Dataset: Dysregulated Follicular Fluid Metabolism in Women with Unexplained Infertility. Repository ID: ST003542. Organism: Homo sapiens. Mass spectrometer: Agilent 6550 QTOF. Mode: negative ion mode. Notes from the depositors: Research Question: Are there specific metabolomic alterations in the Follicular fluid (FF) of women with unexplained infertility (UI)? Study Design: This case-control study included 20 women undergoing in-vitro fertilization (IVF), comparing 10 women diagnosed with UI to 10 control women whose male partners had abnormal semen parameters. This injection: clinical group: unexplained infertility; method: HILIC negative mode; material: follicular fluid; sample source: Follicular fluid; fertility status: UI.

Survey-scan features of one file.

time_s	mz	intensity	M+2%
1292	146.0246	3.4e2	-
1292	222.8423	3.4e2	-
1292	204.8253	2.5e2	-
1294	264.7804	3.1e2	-
1295	198.9072	4.4e2	-
1295	203.8421	3.7e2	-
1295	201.1041	3.1e2	-
1296	132.8851	1.0e3	-
1296	230.9539	5.2e2	-
1297	228.9614	5.6e2	-
1297	198.9433	3.6e2	-
1298	259.8147	1.1e3	-
1298	220.8458	6.8e2	-
1299	203.0823	5.7e2	-
1300	121.0297	3.5e2	-
1301	140.9170	6.6e2	-
1301	303.0511	6.6e2	-
1301	314.8805	5.4e2	-
1301	163.0040	4.8e2	-
1301	198.9120	4.0e2	-
1302	134.9877	3.6e2	-
1302	202.8281	3.4e2	-
1302	415.5939	2.7e2	-
1304	186.9156	5.3e2	-
1304	229.8735	4.5e2	-
1305	208.8638	5.5e2	-
1306	187.8730	6.9e2	-
1306	148.9500	5.7e2	-
1306	212.8557	4.7e2	-
1306	158.9201	4.3e2	-
1306	172.8899	4.1e2	-
1307	120.9373	3.7e2	-
1307	207.9276	3.7e2	-
1308	223.8378	9.5e2	-
1308	200.9188	7.0e2	-
1309	143.8651	6.8e2	-
1309	248.9734	5.2e2	-
1309	264.7817	3.6e2	-
1310	134.8925	4.6e2	-
1311	180.9729	9.4e2	-
1311	150.8865	4.9e2	-
1311	217.8524	4.3e2	-
1311	163.0046	3.9e2	-
1312	123.0087	4.2e2	-
1312	137.0253	3.5e2	-
1315	246.0953	7.3e2	-
1315	158.8893	6.3e2	-
1317	143.8834	8.6e2	-
1317	170.9446	7.5e2	-
1317	230.9554	6.9e2	-
1317	317.8291	3.4e2	-
1317	258.8193	2.9e2	-
1318	165.8384	6.2e2	-
1318	317.0973	5.3e2	-
1318	187.8709	4.7e2	-
1318	188.8605	4.5e2	-
1318	207.9306	4.5e2	-
1318	134.9865	4.4e2	-
1318	203.0826	4.3e2	-
1318	152.8842	4.1e2	-
1318	127.0036	3.9e2	-
1318	229.8760	3.8e2	-
1318	220.9265	3.7e2	-
1318	208.8364	2.8e2	-
1319	170.9884	5.2e2	-
1321	303.0513	4.4e2	-
1321	129.8924	3.6e2	-
1322	182.9547	7.0e2	-
1322	152.9777	6.1e2	-
1322	181.8376	5.3e2	-
1322	185.8751	4.1e2	-
1323	110.9082	6.3e2	-
1323	150.9820	5.2e2	-
1323	204.8256	4.8e2	-
1323	121.0288	3.0e2	-
1324	135.9011	6.0e2	-
1328	110.9259	4.1e2	-
1329	206.9722	6.6e2	-
1329	217.8648	5.8e2	-
1329	228.9621	5.3e2	-
1329	146.0256	4.0e2	-
1329	198.9107	3.7e2	-
1329	188.0553	3.1e2	-
1329	172.8904	2.9e2	-
1330	188.8596	4.6e2	-
1330	123.0078	3.4e2	-
1331	110.9062	4.6e2	-
1332	184.9509	7.1e2	-
1332	121.0296	3.8e2	-
1332	158.9206	3.7e2	-
1332	247.0030	3.4e2	-
1333	120.9362	4.6e2	-
1333	203.0824	3.0e2	-
1334	187.8729	5.7e2	-
1334	185.8804	3.6e2	-
1334	212.8667	2.6e2	-
1335	158.8923	8.3e2	-
1335	256.7679	5.8e2	-
1335	230.8472	5.5e2	-
1335	207.9313	5.2e2	-
